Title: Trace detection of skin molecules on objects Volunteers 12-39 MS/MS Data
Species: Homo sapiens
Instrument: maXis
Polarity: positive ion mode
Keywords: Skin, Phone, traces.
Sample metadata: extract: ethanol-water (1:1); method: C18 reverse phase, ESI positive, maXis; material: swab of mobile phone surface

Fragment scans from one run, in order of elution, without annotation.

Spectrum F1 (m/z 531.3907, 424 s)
| m/z | rel. int. |
|---|---|
| 131.061 | 16 |
| 193.087 | 16 |
| 200.136 | 21 |
| 230.113 | 19 |
| 233.118 | 14 |
| 254.136 | 19 |
| 255.199 | 14 |
| 288.168 | 21 |
| 302.130 | 21 |
| 396.132 | 17 |
| 396.254 | 18 |
| 413.233 | 17 |
| 421.786 | 14 |
| 427.317 | 15 |
| 436.251 | 14 |
| 509.350 | 19 |
| 513.564 | 15 |
| 515.071 | 22 |
| 517.836 | 17 |
| 520.782 | 22 |
| 528.178 | 16 |
| 531.383 | 100 |

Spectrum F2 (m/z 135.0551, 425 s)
| m/z | rel. int. |
|---|---|
| 93.083 | 10 |
| 95.045 | 12 |
| 107.048 | 9 |
| 118.023 | 15 |
| 135.053 | 100 |

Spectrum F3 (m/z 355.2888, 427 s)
| m/z | rel. int. |
|---|---|
| 75.022 | 20 |
| 89.040 | 24 |
| 95.012 | 30 |
| 99.059 | 23 |
| 145.103 | 18 |
| 199.172 | 20 |
| 220.934 | 18 |
| 281.276 | 23 |
| 288.928 | 20 |
| 289.155 | 19 |
| 313.289 | 18 |
| 324.657 | 15 |
| 331.305 | 41 |
| 333.212 | 24 |
| 335.215 | 21 |
| 337.184 | 24 |
| 338.339 | 19 |
| 339.192 | 24 |
| 348.184 | 21 |
| 349.342 | 24 |
| 353.184 | 28 |
| 355.284 | 100 |

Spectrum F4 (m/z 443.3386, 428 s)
| m/z | rel. int. |
|---|---|
| 90.973 | 59 |
| 128.950 | 89 |
| 156.139 | 72 |
| 185.118 | 79 |
| 231.935 | 61 |
| 244.090 | 69 |
| 255.228 | 56 |
| 257.227 | 79 |
| 283.174 | 57 |
| 297.132 | 67 |
| 302.224 | 66 |
| 303.771 | 97 |
| 330.893 | 79 |
| 338.211 | 66 |
| 341.842 | 56 |
| 353.252 | 100 |
| 379.191 | 59 |
| 394.278 | 66 |
| 407.344 | 72 |
| 424.314 | 57 |
| 425.367 | 57 |
| 441.267 | 70 |

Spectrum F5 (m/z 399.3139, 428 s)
| m/z | rel. int. |
|---|---|
| 125.082 | 70 |
| 129.054 | 81 |
| 141.073 | 65 |
| 163.030 | 11 |
| 165.170 | 75 |
| 177.914 | 49 |
| 182.130 | 90 |
| 185.974 | 79 |
| 189.038 | 72 |
| 253.056 | 53 |
| 260.080 | 46 |
| 277.043 | 100 |
| 297.067 | 40 |
| 323.122 | 95 |
| 325.880 | 68 |
| 326.168 | 60 |
| 347.290 | 54 |
| 357.259 | 75 |
| 380.307 | 58 |
| 397.191 | 60 |

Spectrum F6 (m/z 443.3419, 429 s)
| m/z | rel. int. |
|---|---|
| 104.109 | 100 |
| 177.114 | 80 |
| 211.168 | 63 |
| 243.941 | 46 |
| 256.055 | 60 |
| 268.182 | 54 |
| 285.246 | 62 |
| 287.177 | 78 |
| 296.845 | 51 |
| 315.190 | 49 |
| 319.679 | 54 |
| 321.184 | 49 |
| 340.204 | 45 |
| 360.261 | 55 |
| 362.204 | 78 |
| 395.203 | 52 |
| 403.185 | 48 |
| 407.312 | 63 |
| 417.212 | 58 |
| 418.892 | 57 |
| 441.208 | 54 |
| 441.238 | 45 |

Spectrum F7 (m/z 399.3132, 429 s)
| m/z | rel. int. |
|---|---|
| 127.152 | 8 |
| 194.934 | 13 |
| 203.903 | 13 |
| 223.135 | 10 |
| 237.051 | 9 |
| 240.098 | 7 |
| 242.936 | 5 |
| 262.130 | 5 |
| 265.062 | 9 |
| 285.108 | 13 |
| 289.159 | 8 |
| 321.152 | 13 |
| 356.170 | 12 |
| 362.261 | 8 |
| 366.139 | 16 |
| 383.264 | 10 |
| 392.692 | 8 |
| 393.812 | 12 |
| 396.263 | 7 |
| 397.194 | 10 |
| 397.328 | 8 |
| 399.308 | 100 |

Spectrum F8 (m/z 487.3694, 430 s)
| m/z | rel. int. |
|---|---|
| 169.119 | 74 |
| 175.151 | 100 |
| 187.140 | 72 |
| 190.114 | 66 |
| 210.175 | 71 |
| 219.060 | 84 |
| 248.171 | 59 |
| 283.268 | 78 |
| 304.149 | 78 |
| 311.255 | 74 |
| 325.321 | 67 |
| 341.236 | 67 |
| 361.243 | 59 |
| 367.145 | 93 |
| 393.473 | 95 |
| 423.213 | 76 |
| 438.277 | 74 |
| 444.217 | 78 |
| 446.164 | 84 |
| 476.307 | 71 |
| 484.353 | 69 |
| 485.294 | 84 |

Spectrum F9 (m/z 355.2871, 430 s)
| m/z | rel. int. |
|---|---|
| 111.121 | 54 |
| 112.994 | 45 |
| 144.065 | 56 |
| 149.126 | 57 |
| 152.071 | 50 |
| 195.101 | 71 |
| 207.846 | 51 |
| 229.073 | 69 |
| 246.238 | 66 |
| 255.927 | 39 |
| 263.080 | 46 |
| 263.238 | 51 |
| 287.123 | 62 |
| 295.274 | 39 |
| 318.169 | 52 |
| 331.311 | 43 |
| 332.295 | 52 |
| 336.155 | 39 |
| 338.332 | 44 |
| 338.372 | 43 |
| 353.263 | 42 |
| 353.302 | 100 |

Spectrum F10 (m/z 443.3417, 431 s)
| m/z | rel. int. |
|---|---|
| 99.081 | 69 |
| 125.059 | 73 |
| 140.153 | 77 |
| 239.199 | 65 |
| 243.211 | 65 |
| 281.143 | 77 |
| 281.173 | 77 |
| 299.230 | 65 |
| 299.261 | 90 |
| 311.005 | 62 |
| 319.266 | 81 |
| 331.306 | 81 |
| 342.887 | 90 |
| 353.170 | 98 |
| 374.335 | 77 |
| 377.191 | 100 |
| 399.269 | 90 |
| 413.241 | 100 |
| 423.319 | 77 |
| 423.356 | 73 |
| 441.289 | 83 |
| 441.319 | 85 |

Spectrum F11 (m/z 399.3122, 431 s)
| m/z | rel. int. |
|---|---|
| 163.111 | 9 |
| 165.057 | 8 |
| 195.140 | 7 |
| 209.190 | 8 |
| 242.195 | 11 |
| 243.096 | 17 |
| 262.913 | 11 |
| 304.177 | 6 |
| 304.676 | 8 |
| 335.288 | 6 |
| 338.230 | 5 |
| 342.209 | 8 |
| 358.226 | 8 |
| 377.713 | 13 |
| 378.212 | 11 |
| 397.459 | 6 |
| 397.736 | 8 |
| 399.307 | 100 |

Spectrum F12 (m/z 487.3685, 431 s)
| m/z | rel. int. |
|---|---|
| 135.075 | 71 |
| 212.108 | 52 |
| 215.137 | 65 |
| 255.152 | 52 |
| 278.160 | 54 |
| 287.194 | 100 |
| 290.930 | 49 |
| 320.269 | 57 |
| 354.285 | 56 |
| 357.161 | 52 |
| 370.876 | 60 |
| 379.183 | 46 |
| 422.898 | 56 |
| 436.247 | 95 |
| 438.268 | 51 |
| 439.276 | 65 |
| 447.311 | 48 |
| 469.367 | 97 |
| 471.407 | 89 |
| 475.162 | 51 |
| 484.335 | 60 |
| 485.112 | 46 |

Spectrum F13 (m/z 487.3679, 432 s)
| m/z | rel. int. |
|---|---|
| 155.097 | 64 |
| 158.039 | 62 |
| 170.954 | 42 |
| 217.204 | 65 |
| 277.179 | 72 |
| 286.954 | 54 |
| 309.156 | 46 |
| 339.228 | 39 |
| 347.316 | 53 |
| 348.881 | 51 |
| 351.207 | 49 |
| 377.203 | 43 |
| 391.939 | 49 |
| 435.288 | 42 |
| 438.284 | 63 |
| 445.311 | 53 |
| 467.335 | 48 |
| 484.282 | 53 |
| 485.095 | 100 |
| 485.123 | 56 |
| 485.193 | 52 |
| 485.372 | 46 |

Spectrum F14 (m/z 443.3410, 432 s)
| m/z | rel. int. |
|---|---|
| 110.035 | 9 |
| 151.153 | 14 |
| 170.988 | 6 |
| 179.102 | 16 |
| 189.161 | 11 |
| 203.080 | 15 |
| 210.117 | 18 |
| 247.216 | 12 |
| 299.254 | 10 |
| 339.298 | 12 |
| 343.763 | 14 |
| 344.283 | 12 |
| 370.256 | 11 |
| 374.289 | 7 |
| 397.209 | 10 |
| 402.262 | 12 |
| 402.709 | 9 |
| 437.178 | 5 |
| 438.942 | 8 |
| 439.367 | 5 |
| 441.221 | 13 |
| 443.334 | 100 |

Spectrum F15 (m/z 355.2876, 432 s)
| m/z | rel. int. |
|---|---|
| 113.080 | 22 |
| 113.099 | 22 |
| 142.138 | 18 |
| 156.873 | 27 |
| 166.096 | 20 |
| 167.110 | 17 |
| 170.092 | 23 |
| 189.815 | 15 |
| 220.930 | 17 |
| 271.081 | 25 |
| 275.279 | 17 |
| 321.116 | 20 |
| 329.967 | 26 |
| 331.186 | 21 |
| 331.287 | 19 |
| 332.287 | 22 |
| 335.287 | 17 |
| 337.305 | 14 |
| 338.340 | 36 |
| 353.267 | 48 |
| 353.355 | 17 |
| 355.282 | 100 |

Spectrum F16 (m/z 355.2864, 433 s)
| m/z | rel. int. |
|---|---|
| 85.102 | 13 |
| 95.092 | 18 |
| 114.094 | 19 |
| 121.099 | 16 |
| 131.089 | 17 |
| 143.081 | 13 |
| 149.126 | 12 |
| 153.157 | 18 |
| 203.183 | 13 |
| 226.219 | 15 |
| 231.176 | 13 |
| 303.127 | 15 |
| 331.304 | 15 |
| 332.306 | 16 |
| 333.314 | 17 |
| 338.340 | 71 |
| 338.367 | 14 |
| 339.347 | 25 |
| 344.192 | 17 |
| 353.263 | 17 |
| 353.305 | 12 |
| 355.283 | 100 |

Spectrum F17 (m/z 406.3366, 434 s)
| m/z | rel. int. |
|---|---|
| 142.936 | 21 |
| 145.098 | 36 |
| 158.963 | 24 |
| 159.113 | 40 |
| 193.126 | 27 |
| 216.039 | 31 |
| 277.156 | 13 |
| 292.159 | 37 |
| 332.273 | 41 |
| 335.143 | 27 |
| 360.299 | 25 |
| 361.353 | 33 |
| 367.180 | 33 |
| 397.725 | 26 |
| 402.100 | 20 |
| 404.268 | 24 |
| 404.304 | 25 |
| 406.337 | 100 |

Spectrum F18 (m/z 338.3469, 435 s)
| m/z | rel. int. |
|---|---|
| 95.088 | 64 |
| 97.103 | 28 |
| 109.103 | 61 |
| 125.093 | 100 |
| 125.133 | 52 |
| 140.114 | 62 |
| 149.128 | 77 |
| 175.030 | 49 |
| 198.185 | 64 |
| 199.136 | 61 |
| 221.238 | 62 |
| 229.984 | 38 |
| 262.191 | 59 |
| 265.246 | 52 |
| 269.944 | 51 |
| 279.196 | 65 |
| 296.328 | 45 |
| 303.313 | 56 |
| 321.325 | 59 |
| 322.312 | 80 |
| 324.003 | 46 |
| 334.121 | 56 |

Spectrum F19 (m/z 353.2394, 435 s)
| m/z | rel. int. |
|---|---|
| 77.005 | 13 |
| 89.039 | 11 |
| 93.066 | 10 |
| 115.071 | 11 |
| 117.068 | 10 |
| 123.117 | 13 |
| 125.133 | 10 |
| 131.091 | 13 |
| 135.117 | 11 |
| 138.055 | 11 |
| 198.183 | 10 |
| 215.181 | 11 |
| 253.294 | 10 |
| 313.292 | 9 |
| 317.694 | 12 |
| 320.156 | 10 |
| 321.313 | 16 |
| 331.180 | 12 |
| 331.297 | 9 |
| 332.299 | 12 |
| 338.340 | 100 |
| 351.351 | 10 |

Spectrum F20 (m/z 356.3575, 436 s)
| m/z | rel. int. |
|---|---|
| 97.100 | 6 |
| 97.119 | 4 |
| 100.073 | 6 |
| 109.105 | 4 |
| 110.115 | 4 |
| 114.091 | 12 |
| 121.099 | 6 |
| 123.113 | 6 |
| 125.095 | 7 |
| 142.123 | 9 |
| 156.138 | 9 |
| 163.142 | 6 |
| 240.232 | 4 |
| 261.260 | 4 |
| 282.268 | 5 |
| 288.922 | 4 |
| 303.302 | 4 |
| 321.313 | 11 |
| 338.342 | 100 |
| 338.397 | 4 |
| 339.344 | 28 |
| 340.359 | 5 |

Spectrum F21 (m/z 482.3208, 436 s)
| m/z | rel. int. |
|---|---|
| 98.103 | 62 |
| 111.116 | 67 |
| 208.122 | 56 |
| 216.935 | 92 |
| 283.167 | 73 |
| 324.178 | 61 |
| 336.309 | 73 |
| 346.887 | 91 |
| 376.273 | 66 |
| 378.367 | 80 |
| 406.326 | 67 |
| 428.289 | 73 |
| 438.764 | 97 |
| 441.321 | 80 |
| 461.290 | 70 |
| 465.035 | 67 |
| 468.356 | 62 |
| 469.691 | 78 |
| 472.323 | 91 |
| 479.342 | 61 |
| 479.372 | 100 |
| 480.311 | 75 |

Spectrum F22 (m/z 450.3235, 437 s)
| m/z | rel. int. |
|---|---|
| 133.878 | 10 |
| 150.133 | 57 |
| 157.098 | 62 |
| 201.192 | 70 |
| 237.003 | 60 |
| 264.130 | 63 |
| 279.146 | 57 |
| 350.202 | 60 |
| 357.316 | 16 |
| 360.333 | 100 |
| 366.239 | 27 |
| 368.804 | 43 |
| 373.228 | 59 |
| 379.327 | 40 |
| 393.099 | 63 |
| 399.325 | 52 |
| 407.389 | 75 |
| 412.114 | 49 |
| 430.316 | 76 |
| 439.277 | 65 |
| 447.265 | 41 |

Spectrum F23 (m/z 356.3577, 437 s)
| m/z | rel. int. |
|---|---|
| 86.096 | 4 |
| 97.067 | 5 |
| 97.103 | 8 |
| 100.074 | 5 |
| 109.101 | 4 |
| 111.118 | 8 |
| 112.083 | 3 |
| 114.092 | 12 |
| 121.102 | 6 |
| 123.114 | 3 |
| 128.104 | 4 |
| 153.125 | 6 |
| 164.152 | 3 |
| 303.303 | 6 |
| 321.314 | 9 |
| 322.314 | 5 |
| 331.296 | 5 |
| 338.342 | 100 |
| 338.385 | 4 |
| 339.347 | 23 |
| 340.340 | 6 |
| 354.322 | 5 |

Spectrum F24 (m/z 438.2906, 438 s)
| m/z | rel. int. |
|---|---|
| 109.098 | 30 |
| 165.124 | 31 |
| 220.925 | 32 |
| 221.146 | 4 |
| 252.232 | 22 |
| 259.173 | 25 |
| 263.184 | 19 |
| 335.223 | 26 |
| 363.178 | 27 |
| 376.324 | 37 |
| 399.190 | 26 |
| 404.160 | 27 |
| 407.790 | 13 |
| 410.308 | 19 |
| 410.368 | 19 |
| 412.324 | 20 |
| 418.342 | 24 |
| 420.725 | 31 |
| 427.293 | 24 |
| 428.293 | 32 |
| 435.305 | 40 |
| 438.285 | 100 |

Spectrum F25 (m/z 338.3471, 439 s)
| m/z | rel. int. |
|---|---|
| 85.113 | 55 |
| 93.068 | 60 |
| 95.051 | 76 |
| 97.064 | 73 |
| 107.083 | 64 |
| 109.098 | 58 |
| 114.089 | 79 |
| 121.102 | 55 |
| 125.095 | 57 |
| 128.122 | 54 |
| 141.059 | 66 |
| 142.118 | 73 |
| 149.131 | 57 |
| 154.161 | 64 |
| 167.177 | 70 |
| 198.182 | 63 |
| 212.198 | 78 |
| 254.238 | 51 |
| 257.157 | 63 |
| 268.263 | 67 |
| 283.167 | 76 |
| 321.308 | 100 |

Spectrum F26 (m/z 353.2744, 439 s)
| m/z | rel. int. |
|---|---|
| 90.976 | 21 |
| 95.082 | 20 |
| 97.064 | 25 |
| 111.078 | 18 |
| 114.090 | 23 |
| 115.075 | 20 |
| 152.081 | 25 |
| 156.142 | 24 |
| 167.128 | 27 |
| 195.170 | 20 |
| 196.108 | 24 |
| 247.243 | 22 |
| 264.124 | 22 |
| 270.172 | 19 |
| 305.243 | 20 |
| 312.161 | 20 |
| 331.310 | 31 |
| 332.298 | 18 |
| 338.040 | 24 |
| 338.339 | 100 |
| 338.413 | 19 |
| 351.353 | 24 |

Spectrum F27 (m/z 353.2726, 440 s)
| m/z | rel. int. |
|---|---|
| 85.101 | 20 |
| 93.032 | 15 |
| 93.068 | 16 |
| 109.100 | 19 |
| 111.076 | 17 |
| 111.117 | 16 |
| 121.119 | 15 |
| 135.102 | 18 |
| 135.140 | 17 |
| 149.926 | 15 |
| 156.155 | 18 |
| 166.112 | 24 |
| 177.162 | 16 |
| 223.212 | 16 |
| 226.214 | 17 |
| 287.197 | 15 |
| 294.267 | 19 |
| 303.186 | 15 |
| 311.114 | 19 |
| 331.301 | 25 |
| 338.341 | 100 |
| 353.271 | 62 |

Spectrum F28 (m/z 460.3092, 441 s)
| m/z | rel. int. |
|---|---|
| 127.109 | 64 |
| 147.115 | 65 |
| 149.048 | 57 |
| 161.114 | 68 |
| 176.126 | 54 |
| 199.065 | 62 |
| 212.068 | 54 |
| 217.099 | 68 |
| 242.118 | 65 |
| 245.076 | 54 |
| 299.072 | 80 |
| 383.291 | 67 |
| 383.362 | 64 |
| 417.273 | 64 |
| 425.802 | 59 |
| 432.170 | 80 |
| 452.068 | 100 |
| 457.286 | 75 |
| 457.296 | 54 |
| 457.327 | 57 |
| 458.254 | 57 |
| 458.361 | 61 |

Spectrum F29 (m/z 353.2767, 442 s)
| m/z | rel. int. |
|---|---|
| 83.082 | 17 |
| 90.975 | 16 |
| 97.097 | 17 |
| 99.060 | 14 |
| 100.075 | 19 |
| 117.076 | 14 |
| 120.040 | 15 |
| 128.102 | 18 |
| 135.084 | 21 |
| 143.093 | 21 |
| 147.082 | 18 |
| 149.102 | 17 |
| 158.990 | 16 |
| 163.144 | 17 |
| 219.208 | 14 |
| 226.950 | 14 |
| 292.217 | 15 |
| 303.311 | 14 |
| 314.290 | 16 |
| 321.313 | 23 |
| 331.310 | 14 |
| 338.344 | 100 |

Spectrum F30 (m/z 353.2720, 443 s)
| m/z | rel. int. |
|---|---|
| 95.084 | 20 |
| 111.115 | 20 |
| 113.070 | 21 |
| 114.092 | 22 |
| 117.076 | 21 |
| 121.100 | 33 |
| 139.084 | 23 |
| 153.027 | 29 |
| 153.128 | 24 |
| 167.121 | 20 |
| 240.237 | 22 |
| 279.156 | 21 |
| 293.286 | 19 |
| 306.255 | 19 |
| 310.306 | 24 |
| 313.219 | 23 |
| 321.316 | 24 |
| 331.308 | 24 |
| 332.201 | 21 |
| 338.341 | 100 |
| 351.260 | 21 |
| 353.270 | 46 |

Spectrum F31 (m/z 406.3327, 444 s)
| m/z | rel. int. |
|---|---|
| 124.110 | 100 |
| 252.197 | 47 |
| 279.160 | 74 |
| 299.197 | 49 |
| 340.237 | 49 |
| 345.204 | 68 |
| 360.356 | 60 |
| 360.873 | 40 |
| 361.323 | 61 |
| 367.193 | 47 |
| 372.449 | 25 |
| 386.233 | 68 |
| 404.240 | 68 |

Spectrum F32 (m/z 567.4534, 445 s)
| m/z | rel. int. |
|---|---|
| 89.060 | 84 |
| 127.150 | 83 |
| 133.084 | 95 |
| 158.970 | 88 |
| 163.117 | 72 |
| 236.128 | 80 |
| 277.176 | 77 |
| 287.282 | 72 |
| 301.209 | 91 |
| 302.279 | 73 |
| 335.209 | 75 |
| 344.221 | 88 |
| 415.902 | 100 |
| 430.910 | 72 |
| 430.943 | 80 |
| 430.993 | 80 |
| 471.317 | 77 |
| 548.992 | 88 |
| 558.412 | 73 |
| 564.027 | 97 |
| 564.334 | 88 |
| 565.332 | 83 |

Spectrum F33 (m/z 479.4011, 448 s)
| m/z | rel. int. |
|---|---|
| 87.045 | 100 |
| 89.056 | 80 |
| 90.977 | 87 |
| 100.121 | 70 |
| 111.114 | 90 |
| 133.087 | 84 |
| 139.145 | 80 |
| 141.158 | 69 |
| 145.007 | 92 |
| 155.075 | 84 |
| 177.109 | 70 |
| 204.094 | 85 |
| 237.159 | 69 |
| 241.243 | 77 |
| 283.180 | 97 |
| 284.165 | 92 |
| 285.273 | 70 |
| 329.313 | 70 |
| 389.216 | 72 |
| 413.197 | 70 |
| 417.245 | 70 |
| 462.384 | 79 |

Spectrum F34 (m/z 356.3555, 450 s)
| m/z | rel. int. |
|---|---|
| 93.066 | 22 |
| 97.044 | 25 |
| 99.081 | 24 |
| 108.091 | 27 |
| 121.106 | 36 |
| 128.109 | 24 |
| 139.110 | 26 |
| 153.133 | 47 |
| 156.130 | 24 |
| 196.155 | 22 |
| 226.232 | 27 |
| 247.238 | 21 |
| 248.202 | 29 |
| 277.968 | 26 |
| 288.922 | 22 |
| 294.305 | 25 |
| 304.295 | 23 |
| 338.338 | 100 |
| 338.391 | 24 |
| 339.346 | 60 |
| 354.314 | 59 |
| 354.340 | 49 |

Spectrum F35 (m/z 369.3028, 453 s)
| m/z | rel. int. |
|---|---|
| 95.055 | 6 |
| 97.070 | 6 |
| 103.083 | 3 |
| 110.102 | 4 |
| 127.035 | 8 |
| 135.119 | 6 |
| 221.031 | 6 |
| 222.242 | 2 |
| 227.058 | 6 |
| 231.055 | 6 |
| 258.044 | 7 |
| 263.078 | 6 |
| 282.275 | 7 |
| 301.160 | 7 |
| 303.276 | 5 |
| 311.251 | 5 |
| 317.195 | 7 |
| 352.356 | 4 |
| 354.311 | 2 |
| 359.270 | 6 |
| 362.261 | 6 |
| 369.299 | 100 |

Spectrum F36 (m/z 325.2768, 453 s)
| m/z | rel. int. |
|---|---|
| 110.089 | 7 |
| 181.144 | 36 |
| 189.038 | 26 |
| 219.826 | 22 |
| 254.162 | 28 |
| 279.898 | 19 |
| 285.283 | 27 |
| 286.288 | 26 |
| 294.185 | 30 |
| 309.276 | 23 |
| 311.132 | 21 |
| 323.258 | 19 |
| 325.272 | 100 |

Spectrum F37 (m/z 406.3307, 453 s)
| m/z | rel. int. |
|---|---|
| 171.002 | 18 |
| 171.134 | 32 |
| 172.136 | 24 |
| 182.195 | 8 |
| 195.118 | 29 |
| 224.903 | 22 |
| 238.951 | 20 |
| 309.853 | 10 |
| 314.879 | 15 |
| 317.202 | 20 |
| 322.205 | 24 |
| 323.266 | 26 |
| 360.317 | 27 |
| 361.342 | 17 |
| 362.170 | 14 |
| 375.175 | 20 |
| 376.327 | 29 |
| 404.176 | 25 |
| 404.290 | 25 |
| 404.325 | 26 |
| 404.376 | 24 |
| 406.326 | 100 |

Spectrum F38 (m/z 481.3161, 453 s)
| m/z | rel. int. |
|---|---|
| 109.098 | 62 |
| 113.136 | 76 |
| 133.085 | 90 |
| 135.922 | 70 |
| 140.962 | 68 |
| 141.087 | 62 |
| 169.041 | 86 |
| 283.168 | 78 |
| 285.280 | 62 |
| 309.160 | 83 |
| 329.300 | 63 |
| 405.316 | 83 |
| 413.306 | 100 |
| 425.351 | 65 |
| 447.391 | 57 |
| 453.748 | 87 |
| 455.245 | 57 |
| 463.432 | 57 |
| 475.267 | 70 |
| 478.302 | 94 |
| 479.246 | 59 |
| 479.403 | 70 |

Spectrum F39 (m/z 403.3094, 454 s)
| m/z | rel. int. |
|---|---|
| 152.116 | 26 |
| 171.139 | 100 |
| 171.176 | 30 |
| 171.202 | 32 |
| 172.148 | 71 |
| 175.025 | 29 |
| 189.074 | 28 |
| 219.175 | 19 |
| 228.995 | 31 |
| 245.079 | 25 |
| 265.969 | 30 |
| 267.281 | 4 |
| 277.130 | 21 |
| 278.897 | 28 |
| 313.276 | 31 |
| 360.733 | 7 |
| 363.340 | 9 |
| 366.094 | 24 |
| 367.739 | 24 |
| 381.880 | 29 |
| 385.346 | 29 |
| 401.251 | 14 |

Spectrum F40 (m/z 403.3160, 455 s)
| m/z | rel. int. |
|---|---|
| 159.113 | 35 |
| 171.015 | 23 |
| 171.137 | 100 |
| 172.145 | 21 |
| 173.143 | 41 |
| 245.219 | 14 |
| 257.218 | 29 |
| 318.176 | 37 |
| 319.305 | 29 |
| 331.853 | 19 |
| 332.962 | 23 |
| 340.208 | 24 |
| 357.282 | 31 |
| 358.305 | 26 |
| 359.307 | 12 |
| 360.317 | 24 |
| 365.333 | 12 |
| 368.319 | 31 |
| 375.121 | 31 |
| 399.214 | 21 |
| 401.221 | 38 |
| 403.313 | 17 |

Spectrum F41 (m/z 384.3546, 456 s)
| m/z | rel. int. |
|---|---|
| 111.114 | 33 |
| 149.131 | 32 |
| 181.152 | 25 |
| 219.184 | 46 |
| 225.148 | 40 |
| 254.247 | 27 |
| 274.083 | 48 |
| 331.227 | 27 |
| 336.342 | 79 |
| 338.339 | 100 |
| 339.335 | 45 |
| 340.344 | 33 |
| 359.319 | 39 |
| 367.202 | 33 |
| 382.253 | 21 |
| 384.353 | 29 |

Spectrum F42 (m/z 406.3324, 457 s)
| m/z | rel. int. |
|---|---|
| 138.085 | 5 |
| 154.828 | 24 |
| 171.136 | 38 |
| 172.151 | 50 |
| 226.945 | 12 |
| 337.214 | 23 |
| 347.313 | 29 |
| 360.296 | 23 |
| 360.328 | 23 |
| 361.324 | 33 |
| 369.141 | 12 |
| 381.332 | 23 |
| 402.790 | 10 |
| 403.046 | 20 |
| 403.804 | 26 |
| 404.318 | 23 |
| 406.332 | 100 |

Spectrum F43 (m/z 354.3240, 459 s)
| m/z | rel. int. |
|---|---|
| 77.007 | 28 |
| 105.037 | 40 |
| 113.081 | 25 |
| 117.076 | 42 |
| 125.131 | 24 |
| 137.133 | 34 |
| 187.148 | 20 |
| 216.923 | 31 |
| 220.928 | 20 |
| 226.155 | 26 |
| 240.271 | 20 |
| 241.216 | 22 |
| 247.235 | 23 |
| 257.145 | 29 |
| 261.188 | 22 |
| 288.933 | 22 |
| 317.291 | 23 |
| 331.303 | 58 |
| 332.303 | 23 |
| 338.339 | 81 |
| 340.219 | 35 |
| 354.319 | 100 |

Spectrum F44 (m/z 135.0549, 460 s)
| m/z | rel. int. |
|---|---|
| 85.224 | 19 |
| 87.754 | 24 |
| 108.470 | 4 |
| 118.330 | 22 |
| 135.053 | 100 |

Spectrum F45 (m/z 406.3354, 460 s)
| m/z | rel. int. |
|---|---|
| 107.971 | 34 |
| 121.104 | 35 |
| 171.137 | 27 |
| 172.093 | 14 |
| 219.108 | 22 |
| 226.951 | 17 |
| 254.993 | 25 |
| 255.200 | 17 |
| 311.287 | 24 |
| 317.198 | 24 |
| 323.219 | 33 |
| 358.310 | 31 |
| 360.310 | 21 |
| 360.327 | 16 |
| 360.339 | 27 |
| 361.324 | 23 |
| 362.307 | 32 |
| 381.379 | 31 |
| 392.362 | 35 |
| 404.312 | 22 |
| 404.464 | 17 |
| 406.330 | 100 |

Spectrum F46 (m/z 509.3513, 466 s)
| m/z | rel. int. |
|---|---|
| 137.061 | 29 |
| 144.072 | 34 |
| 158.960 | 42 |
| 177.115 | 31 |
| 197.078 | 74 |
| 257.049 | 25 |
| 259.173 | 31 |
| 263.165 | 31 |
| 286.154 | 23 |
| 299.255 | 37 |
| 305.250 | 32 |
| 336.262 | 33 |
| 370.747 | 38 |
| 394.298 | 27 |
| 450.341 | 34 |
| 451.375 | 27 |
| 453.342 | 27 |
| 469.359 | 35 |
| 507.309 | 39 |
| 507.374 | 30 |
| 507.469 | 21 |
| 509.348 | 100 |

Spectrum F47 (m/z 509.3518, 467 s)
| m/z | rel. int. |
|---|---|
| 89.055 | 76 |
| 145.113 | 89 |
| 177.141 | 70 |
| 197.082 | 70 |
| 217.193 | 70 |
| 220.928 | 71 |
| 231.149 | 83 |
| 259.177 | 65 |
| 313.272 | 88 |
| 339.222 | 50 |
| 363.299 | 47 |
| 382.203 | 61 |
| 403.237 | 68 |
| 419.320 | 71 |
| 445.333 | 55 |
| 449.223 | 64 |
| 465.327 | 45 |
| 489.650 | 79 |
| 489.738 | 67 |
| 506.654 | 100 |
| 507.271 | 48 |
| 507.398 | 55 |

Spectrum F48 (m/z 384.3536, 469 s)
| m/z | rel. int. |
|---|---|
| 97.100 | 28 |
| 111.077 | 20 |
| 111.116 | 21 |
| 135.119 | 32 |
| 142.124 | 22 |
| 149.134 | 30 |
| 153.133 | 23 |
| 195.207 | 22 |
| 251.241 | 24 |
| 295.182 | 27 |
| 301.206 | 20 |
| 303.311 | 25 |
| 304.302 | 23 |
| 304.343 | 22 |
| 313.201 | 22 |
| 321.324 | 22 |
| 323.363 | 24 |
| 338.336 | 100 |
| 339.358 | 40 |
| 340.351 | 27 |
| 341.302 | 23 |
| 348.055 | 27 |

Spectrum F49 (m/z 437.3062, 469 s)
| m/z | rel. int. |
|---|---|
| 117.042 | 71 |
| 135.119 | 97 |
| 191.125 | 69 |
| 227.131 | 56 |
| 251.118 | 80 |
| 301.219 | 56 |
| 313.202 | 52 |
| 353.309 | 69 |
| 353.347 | 54 |
| 360.315 | 56 |
| 361.327 | 82 |
| 363.311 | 56 |
| 369.198 | 61 |
| 381.340 | 69 |
| 392.346 | 74 |
| 395.255 | 62 |
| 396.233 | 64 |
| 397.254 | 59 |
| 400.351 | 52 |
| 401.291 | 54 |
| 407.337 | 62 |
| 434.787 | 100 |

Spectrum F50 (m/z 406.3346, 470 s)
| m/z | rel. int. |
|---|---|
| 109.065 | 10 |
| 122.056 | 6 |
| 141.123 | 6 |
| 195.121 | 8 |
| 199.169 | 9 |
| 216.174 | 6 |
| 221.170 | 5 |
| 250.196 | 5 |
| 261.249 | 7 |
| 325.239 | 9 |
| 340.865 | 8 |
| 353.414 | 7 |
| 358.309 | 4 |
| 359.304 | 6 |
| 360.327 | 22 |
| 361.319 | 15 |
| 365.140 | 12 |
| 392.346 | 8 |
| 404.216 | 5 |
| 404.288 | 6 |
| 404.316 | 4 |
| 406.330 | 100 |

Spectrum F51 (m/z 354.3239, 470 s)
| m/z | rel. int. |
|---|---|
| 85.104 | 42 |
| 95.092 | 49 |
| 99.063 | 46 |
| 111.058 | 45 |
| 113.077 | 43 |
| 129.074 | 44 |
| 131.086 | 40 |
| 135.087 | 39 |
| 145.108 | 43 |
| 184.189 | 63 |
| 227.188 | 46 |
| 266.239 | 43 |
| 286.120 | 42 |
| 310.317 | 45 |
| 314.294 | 35 |
| 322.259 | 46 |
| 331.307 | 100 |
| 332.752 | 42 |
| 334.299 | 39 |
| 338.340 | 39 |
| 345.296 | 39 |
| 349.306 | 45 |

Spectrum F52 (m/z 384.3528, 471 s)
| m/z | rel. int. |
|---|---|
| 95.084 | 18 |
| 97.101 | 9 |
| 101.092 | 11 |
| 111.118 | 9 |
| 125.135 | 9 |
| 149.135 | 10 |
| 191.183 | 10 |
| 195.168 | 9 |
| 240.225 | 15 |
| 246.832 | 9 |
| 265.272 | 9 |
| 282.977 | 12 |
| 295.049 | 8 |
| 298.080 | 9 |
| 303.312 | 18 |
| 317.206 | 10 |
| 322.330 | 8 |
| 328.161 | 10 |
| 336.744 | 9 |
| 338.341 | 100 |
| 339.342 | 28 |
| 366.369 | 19 |

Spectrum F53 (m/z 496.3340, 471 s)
| m/z | rel. int. |
|---|---|
| 90.974 | 21 |
| 101.066 | 14 |
| 105.065 | 20 |
| 107.070 | 21 |
| 133.090 | 16 |
| 158.965 | 15 |
| 203.174 | 17 |
| 226.954 | 18 |
| 284.012 | 16 |
| 314.908 | 17 |
| 315.066 | 21 |
| 381.309 | 16 |
| 397.329 | 17 |
| 429.364 | 15 |
| 479.351 | 16 |
| 485.334 | 16 |
| 485.348 | 19 |
| 485.873 | 14 |
| 489.875 | 15 |
| 493.221 | 17 |
| 493.804 | 18 |
| 496.331 | 100 |

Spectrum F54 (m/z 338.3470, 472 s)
| m/z | rel. int. |
|---|---|
| 86.094 | 25 |
| 95.088 | 18 |
| 98.068 | 21 |
| 110.108 | 20 |
| 114.090 | 19 |
| 122.104 | 21 |
| 125.131 | 16 |
| 128.134 | 18 |
| 135.117 | 20 |
| 135.139 | 26 |
| 139.153 | 19 |
| 156.135 | 18 |
| 163.152 | 20 |
| 171.132 | 20 |
| 180.858 | 17 |
| 181.155 | 19 |
| 199.167 | 19 |
| 297.980 | 18 |
| 300.192 | 19 |
| 304.292 | 24 |
| 321.313 | 21 |
| 338.343 | 100 |

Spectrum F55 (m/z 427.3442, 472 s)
| m/z | rel. int. |
|---|---|
| 90.976 | 74 |
| 109.103 | 54 |
| 158.963 | 49 |
| 173.159 | 68 |
| 175.138 | 74 |
| 200.891 | 72 |
| 219.208 | 40 |
| 226.947 | 47 |
| 267.187 | 54 |
| 281.160 | 69 |
| 282.238 | 54 |
| 301.737 | 62 |
| 317.198 | 40 |
| 336.320 | 49 |
| 343.153 | 58 |
| 345.906 | 30 |
| 360.258 | 47 |
| 384.317 | 58 |
| 406.278 | 41 |
| 425.007 | 22 |
| 425.285 | 96 |
| 425.321 | 100 |

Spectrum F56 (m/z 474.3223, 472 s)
| m/z | rel. int. |
|---|---|
| 89.055 | 18 |
| 170.929 | 16 |
| 200.955 | 15 |
| 210.190 | 14 |
| 224.912 | 17 |
| 249.156 | 20 |
| 271.157 | 15 |
| 312.266 | 19 |
| 329.200 | 14 |
| 353.231 | 16 |
| 360.338 | 23 |
| 361.350 | 19 |
| 362.322 | 16 |
| 406.325 | 43 |
| 409.913 | 15 |
| 426.305 | 15 |
| 456.532 | 16 |
| 471.363 | 40 |
| 472.311 | 16 |
| 472.366 | 34 |
| 472.466 | 15 |
| 474.316 | 100 |

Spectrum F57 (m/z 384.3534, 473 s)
| m/z | rel. int. |
|---|---|
| 95.094 | 4 |
| 96.087 | 5 |
| 97.100 | 12 |
| 111.118 | 8 |
| 112.123 | 7 |
| 114.091 | 4 |
| 123.118 | 4 |
| 125.136 | 4 |
| 135.115 | 7 |
| 167.141 | 6 |
| 187.932 | 4 |
| 198.186 | 4 |
| 219.220 | 4 |
| 226.224 | 4 |
| 268.264 | 11 |
| 303.301 | 5 |
| 321.316 | 15 |
| 322.306 | 7 |
| 338.342 | 100 |
| 339.346 | 23 |
| 340.352 | 7 |
| 366.372 | 6 |

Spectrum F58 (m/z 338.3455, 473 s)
| m/z | rel. int. |
|---|---|
| 77.921 | 37 |
| 95.082 | 47 |
| 97.106 | 42 |
| 109.100 | 37 |
| 111.112 | 38 |
| 113.098 | 46 |
| 114.092 | 34 |
| 119.953 | 49 |
| 121.100 | 34 |
| 122.106 | 53 |
| 137.135 | 53 |
| 139.110 | 34 |
| 163.150 | 59 |
| 171.164 | 39 |
| 190.150 | 34 |
| 206.207 | 38 |
| 212.207 | 41 |
| 221.064 | 36 |
| 254.254 | 40 |
| 268.283 | 38 |
| 276.088 | 49 |
| 321.309 | 100 |

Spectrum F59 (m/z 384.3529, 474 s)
| m/z | rel. int. |
|---|---|
| 79.054 | 4 |
| 95.085 | 7 |
| 97.101 | 5 |
| 100.072 | 5 |
| 125.097 | 6 |
| 135.119 | 9 |
| 149.131 | 8 |
| 153.129 | 5 |
| 170.157 | 5 |
| 198.183 | 6 |
| 240.238 | 5 |
| 282.273 | 7 |
| 296.289 | 5 |
| 303.307 | 9 |
| 321.316 | 13 |
| 322.307 | 5 |
| 338.342 | 100 |
| 339.345 | 32 |
| 339.392 | 5 |
| 340.350 | 7 |
| 340.417 | 5 |
| 367.376 | 7 |

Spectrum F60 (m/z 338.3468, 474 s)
| m/z | rel. int. |
|---|---|
| 90.983 | 30 |
| 107.083 | 51 |
| 109.104 | 28 |
| 113.136 | 30 |
| 114.085 | 32 |
| 121.108 | 33 |
| 128.114 | 29 |
| 149.131 | 33 |
| 153.125 | 27 |
| 163.152 | 26 |
| 170.150 | 26 |
| 184.170 | 34 |
| 198.205 | 39 |
| 210.201 | 35 |
| 219.209 | 30 |
| 250.277 | 25 |
| 268.287 | 26 |
| 303.301 | 28 |
| 321.316 | 100 |
| 322.323 | 48 |
| 324.902 | 25 |
| 336.094 | 26 |
